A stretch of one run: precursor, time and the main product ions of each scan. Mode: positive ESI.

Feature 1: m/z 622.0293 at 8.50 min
mz,intensity
100.994,73
228.000,70
229.919,63
256.967,89
263.007,67
270.944,67
331.955,105
333.203,73
334.156,63
355.346,73
361.191,79
401.224,95
463.853,86
495.307,89
515.131,114
515.563,86
566.848,86
622.030,999

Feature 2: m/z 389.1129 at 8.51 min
mz,intensity
158.022,132
167.060,177
190.995,127
207.030,281
218.082,127
223.065,999
224.073,168
225.037,581
225.062,227
227.021,232
247.041,127
281.045,209
282.041,114
283.036,232
283.988,114
297.085,227
299.058,245
325.077,150

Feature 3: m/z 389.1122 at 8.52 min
mz,intensity
149.045,197
150.039,75
167.056,200
207.890,78
223.066,580
224.066,108
225.043,999
226.060,144
280.810,78
285.031,72
297.079,404
298.086,218
299.051,200
300.059,105
305.940,87
322.955,78
337.227,90
349.999,81

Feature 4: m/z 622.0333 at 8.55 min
mz,intensity
172.983,63
227.930,70
243.946,86
248.892,70
252.929,60
268.923,67
274.932,67
289.932,86
353.952,111
355.011,60
394.761,60
399.945,67
413.987,73
416.665,70
434.966,63
475.984,92
539.998,140
622.027,999

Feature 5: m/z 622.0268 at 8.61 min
mz,intensity
82.942,60
206.143,79
248.980,83
249.790,56
264.933,106
288.934,73
309.940,73
310.768,79
314.765,66
359.103,86
378.046,63
473.166,109
542.011,93
549.750,73
558.027,99
561.038,50
586.667,56
622.026,999

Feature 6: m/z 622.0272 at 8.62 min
mz,intensity
117.091,52
205.040,63
212.913,55
245.935,60
270.914,58
283.953,102
289.948,66
290.926,79
351.955,55
377.792,60
456.000,68
461.178,79
476.844,55
477.989,66
539.645,63
581.017,71
593.174,63
622.028,999

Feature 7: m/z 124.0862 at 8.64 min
mz,intensity
121.520,122
124.086,999

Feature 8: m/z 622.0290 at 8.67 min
mz,intensity
132.067,166
138.909,106
168.034,114
205.922,97
207.986,110
212.916,85
213.029,85
248.914,93
269.931,89
274.935,89
349.966,122
355.938,114
420.146,93
437.852,97
490.990,106
557.980,199
582.977,102
622.026,999

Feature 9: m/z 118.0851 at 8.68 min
mz,intensity
89.903,93
118.084,999

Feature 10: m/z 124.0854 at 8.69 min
mz,intensity
83.048,70
124.085,999

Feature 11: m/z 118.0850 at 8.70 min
mz,intensity
76.927,52
94.943,62
118.084,999

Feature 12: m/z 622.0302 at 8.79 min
mz,intensity
82.943,71
230.926,71
237.927,59
245.932,59
286.935,62
306.763,59
316.938,62
329.958,59
331.955,71
333.940,71
376.963,74
412.996,71
519.998,105
522.972,65
526.683,59
544.669,81
553.289,62
622.029,999

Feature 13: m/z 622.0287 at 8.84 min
mz,intensity
118.084,111
125.994,119
159.013,98
203.047,90
226.963,90
245.985,102
249.984,106
287.953,102
400.718,94
431.271,98
480.972,86
498.959,90
540.014,143
544.825,90
587.061,94
596.043,106
619.328,90
622.028,999

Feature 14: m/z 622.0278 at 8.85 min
mz,intensity
168.043,106
223.940,98
246.913,79
249.982,90
272.886,83
287.955,166
306.889,87
315.042,75
351.931,79
376.196,87
380.715,87
386.206,75
393.970,106
415.962,90
478.002,87
511.143,94
540.012,83
622.031,999

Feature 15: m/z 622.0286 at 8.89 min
mz,intensity
172.970,69
196.823,63
208.969,71
227.918,77
296.930,58
343.228,66
383.839,111
395.993,92
396.892,63
415.956,71
429.116,74
457.789,63
475.976,71
477.940,79
493.947,69
507.870,58
602.026,66
622.029,999

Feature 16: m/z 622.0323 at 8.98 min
mz,intensity
173.078,45
233.040,54
245.936,75
246.919,66
258.824,47
339.990,49
361.854,47
368.430,103
382.729,56
493.987,54
505.873,49
533.021,56
540.499,63
558.011,138
585.025,63
619.454,45
620.200,47
622.026,999

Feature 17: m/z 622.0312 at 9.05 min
mz,intensity
84.043,68
160.885,68
223.929,65
227.921,68
245.964,82
289.939,65
389.873,71
393.978,75
420.980,71
457.989,61
469.794,61
477.985,65
480.852,78
492.707,65
517.219,61
539.997,116
544.912,68
622.026,999

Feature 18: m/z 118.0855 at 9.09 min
mz,intensity
76.926,53
118.085,999

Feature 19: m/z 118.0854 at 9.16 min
mz,intensity
76.927,51
118.084,999

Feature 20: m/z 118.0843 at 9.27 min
mz,intensity
111.021,64
116.017,57
118.084,999

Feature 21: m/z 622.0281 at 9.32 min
mz,intensity
171.058,85
183.952,68
227.927,37
245.938,37
289.954,47
302.895,50
374.865,41
415.976,54
427.477,66
437.085,39
462.963,50
477.989,101
540.010,124
542.599,54
558.034,66
561.141,68
605.095,39
622.030,999

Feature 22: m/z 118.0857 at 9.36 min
mz,intensity
94.943,75
118.085,999

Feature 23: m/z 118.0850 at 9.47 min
mz,intensity
76.936,142
118.085,999

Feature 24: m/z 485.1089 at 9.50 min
mz,intensity
148.051,66
168.049,60
223.067,132
225.063,69
227.065,78
228.018,54
229.017,57
256.822,54
299.063,117
300.068,60
301.057,138
324.841,75
357.074,102
358.082,69
405.825,66
431.085,93
440.837,66
485.112,999

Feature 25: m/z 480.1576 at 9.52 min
mz,intensity
91.049,76
207.029,105
209.027,89
223.062,999
224.060,103
225.044,524
225.078,81
227.051,95
265.021,130
281.048,208
284.027,127
285.012,143
297.080,213
299.052,246
300.062,113
355.069,246
356.059,81
371.087,130

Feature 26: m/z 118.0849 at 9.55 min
mz,intensity
94.943,120
96.939,66
104.939,113
118.084,999

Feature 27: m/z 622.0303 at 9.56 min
mz,intensity
163.903,75
167.934,68
168.035,89
207.974,140
220.899,109
226.954,95
227.927,75
254.825,68
254.953,68
260.801,92
265.776,72
463.021,85
495.733,116
516.953,75
519.301,75
547.013,72
558.012,116
622.031,999

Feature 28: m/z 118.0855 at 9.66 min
mz,intensity
76.926,58
96.945,102
104.933,166
118.085,999

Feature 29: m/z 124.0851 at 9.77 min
mz,intensity
83.060,76
124.087,999

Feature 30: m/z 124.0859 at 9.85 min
mz,intensity
123.087,85
124.086,999

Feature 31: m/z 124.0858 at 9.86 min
mz,intensity
84.965,55
124.085,999

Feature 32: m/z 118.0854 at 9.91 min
mz,intensity
76.935,96
94.941,92
118.086,999

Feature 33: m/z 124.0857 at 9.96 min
mz,intensity
111.510,114
124.085,999

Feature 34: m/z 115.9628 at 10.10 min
mz,intensity
74.934,53
92.946,147
115.963,999

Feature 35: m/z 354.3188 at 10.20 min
mz,intensity
77.008,171
80.956,156
82.941,181
95.085,125
97.105,135
129.066,166
131.087,316
151.146,115
193.907,156
194.961,115
196.921,110
199.935,181
295.294,151
319.293,110
331.301,999
333.309,120
349.311,171
354.317,899

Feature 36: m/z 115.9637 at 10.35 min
mz,intensity
74.935,315
115.963,999

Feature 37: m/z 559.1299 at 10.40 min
mz,intensity
75.045,43
196.862,48
223.061,72
224.065,94
225.043,67
227.039,92
268.991,41
299.075,57
300.055,46
301.059,67
316.079,36
342.023,47
357.064,72
371.102,42
373.094,64
374.107,38
455.118,37
559.131,999

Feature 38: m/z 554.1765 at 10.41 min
mz,intensity
207.029,202
223.062,999
225.043,454
226.036,185
266.998,444
281.054,256
283.033,155
285.006,323
286.009,192
297.081,225
298.088,172
299.062,639
300.063,286
355.067,626
356.071,259
371.103,985
372.100,636
373.099,313

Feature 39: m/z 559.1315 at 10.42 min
mz,intensity
151.040,46
198.861,52
200.071,48
223.058,108
225.053,112
226.044,66
226.060,86
227.024,54
268.973,50
284.785,70
285.796,50
299.072,56
300.074,52
371.101,72
372.104,56
373.098,229
374.092,138
559.130,999

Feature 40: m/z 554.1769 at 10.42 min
mz,intensity
207.036,408
209.032,116
212.961,135
223.062,872
224.081,221
225.046,344
227.021,123
266.995,210
286.000,138
297.078,340
299.060,236
355.073,449
356.074,206
371.099,999
372.098,449
373.094,221
410.698,112
537.555,123

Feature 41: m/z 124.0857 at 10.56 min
mz,intensity
83.059,80
84.955,74
102.947,86
124.086,999

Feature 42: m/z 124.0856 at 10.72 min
mz,intensity
79.056,54
84.960,47
124.086,999

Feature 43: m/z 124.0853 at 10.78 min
mz,intensity
116.971,45
124.085,999

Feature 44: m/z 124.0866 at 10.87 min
mz,intensity
115.969,51
124.085,999

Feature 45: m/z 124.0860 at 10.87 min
mz,intensity
115.963,27
124.085,999

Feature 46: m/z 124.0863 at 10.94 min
mz,intensity
116.970,39
124.086,999

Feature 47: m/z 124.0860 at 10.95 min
mz,intensity
123.088,377
124.087,999

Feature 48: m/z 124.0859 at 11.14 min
mz,intensity
115.962,55
124.087,999

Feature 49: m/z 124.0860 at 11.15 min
mz,intensity
116.955,27
124.086,999

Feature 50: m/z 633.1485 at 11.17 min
mz,intensity
88.048,34
168.051,35
178.058,37
223.062,52
225.039,32
298.085,48
357.067,53
371.099,42
372.093,78
373.106,149
374.100,39
431.086,43
445.120,37
447.119,78
478.694,37
618.794,42
631.616,37
633.148,999

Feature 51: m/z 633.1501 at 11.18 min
mz,intensity
130.103,45
224.063,63
225.052,72
255.113,35
282.065,45
355.067,53
356.068,42
357.072,56
358.071,45
371.094,62
372.105,41
373.100,182
374.103,64
374.933,39
375.089,38
401.876,42
447.114,71
633.150,999

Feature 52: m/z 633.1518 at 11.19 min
mz,intensity
223.073,40
225.062,75
268.004,50
299.070,55
299.100,69
300.067,57
301.057,45
332.100,48
356.071,48
357.079,61
371.108,105
372.107,69
373.089,82
374.099,77
431.110,40
447.120,79
579.141,41
633.150,999

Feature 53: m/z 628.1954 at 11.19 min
mz,intensity
223.059,519
225.064,114
226.042,110
248.993,132
267.995,151
281.050,291
285.005,284
298.085,129
299.063,424
300.050,129
301.059,216
328.971,114
355.065,480
359.029,257
371.105,999
372.098,344
373.098,151
446.128,136

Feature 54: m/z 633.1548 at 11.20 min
mz,intensity
137.109,64
149.048,41
157.043,41
168.037,77
265.902,48
284.046,41
285.999,46
287.006,52
354.283,58
371.095,46
371.112,58
372.140,58
372.327,41
373.100,62
442.674,46
481.796,66
578.682,50
633.150,999

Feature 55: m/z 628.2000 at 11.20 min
mz,intensity
87.047,117
149.043,131
194.010,113
207.031,286
225.045,108
248.066,122
285.013,225
299.062,188
301.059,108
355.068,277
356.084,103
357.074,178
359.023,127
371.102,999
372.097,206
373.105,160
455.873,98
625.038,117

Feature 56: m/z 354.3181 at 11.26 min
mz,intensity
77.003,97
80.948,84
95.013,131
97.045,69
103.058,91
131.088,97
147.072,59
180.882,66
189.172,112
283.222,72
313.254,109
313.290,203
315.073,69
331.307,993
332.294,156
333.299,66
352.198,66
354.317,999

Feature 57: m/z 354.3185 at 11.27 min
mz,intensity
85.100,54
99.062,89
108.049,103
113.079,73
115.057,78
117.074,71
126.134,66
131.088,56
147.080,96
184.889,56
250.804,49
287.828,101
313.292,103
313.987,66
331.301,957
332.316,188
351.872,56
354.319,999

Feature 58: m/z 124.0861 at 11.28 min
mz,intensity
123.093,223
124.043,59
124.086,999

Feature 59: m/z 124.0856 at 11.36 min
mz,intensity
95.057,38
115.961,124
124.086,999

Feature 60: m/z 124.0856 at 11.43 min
mz,intensity
123.055,57
123.089,131
124.037,64
124.087,999

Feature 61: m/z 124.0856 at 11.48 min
mz,intensity
115.963,126
124.087,999

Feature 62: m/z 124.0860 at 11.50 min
mz,intensity
123.084,80
123.101,40
123.923,32
124.045,107
124.087,999

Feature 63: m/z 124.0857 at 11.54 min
mz,intensity
75.943,31
83.062,52
124.085,999

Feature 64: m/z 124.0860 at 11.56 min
mz,intensity
107.061,44
124.086,999

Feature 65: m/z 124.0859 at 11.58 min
mz,intensity
123.091,143
124.086,999

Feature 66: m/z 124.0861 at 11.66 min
mz,intensity
82.065,55
124.086,999

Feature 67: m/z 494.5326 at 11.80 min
mz,intensity
140.065,38
140.926,21
207.134,32
226.247,20
232.140,21
242.248,83
256.258,32
257.239,18
260.820,24
284.280,26
298.251,28
325.096,28
326.734,20
349.273,18
349.348,33
423.938,26
491.378,21
494.528,999

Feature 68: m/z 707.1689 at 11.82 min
mz,intensity
175.129,37
186.114,30
223.066,113
225.041,32
233.177,37
285.013,40
300.060,35
307.705,29
357.070,66
372.108,42
373.101,76
374.098,39
431.085,54
447.118,118
448.119,76
524.510,35
577.259,32
707.169,999

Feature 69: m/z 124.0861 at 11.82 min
mz,intensity
115.960,34
124.086,999

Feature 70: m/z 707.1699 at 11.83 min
mz,intensity
203.052,59
224.062,80
227.039,61
230.827,71
253.100,68
285.010,78
297.088,78
299.055,104
301.201,54
356.063,61
371.103,114
372.094,64
373.094,69
447.114,76
450.118,59
521.153,66
705.556,68
707.164,999

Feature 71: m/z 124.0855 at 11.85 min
mz,intensity
123.088,217
123.116,25
124.086,999

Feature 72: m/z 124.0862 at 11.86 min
mz,intensity
83.058,41
124.086,999

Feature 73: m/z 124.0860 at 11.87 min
mz,intensity
123.089,191
123.962,54
124.087,999

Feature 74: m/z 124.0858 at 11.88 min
mz,intensity
123.089,124
124.085,999

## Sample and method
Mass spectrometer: maXis
Study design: Standards and controls accompanying a study of the metabolome of Belizean sediment. The runs include pure compound standards, a resin blank and sediment extracts made with different solvents.
Method: maXis
Material: danofloxacin
Run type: standard
Data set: Standards and Controls Relating to Belizean Sediment Metabolome Analysis
Tags: Sediment metabolome
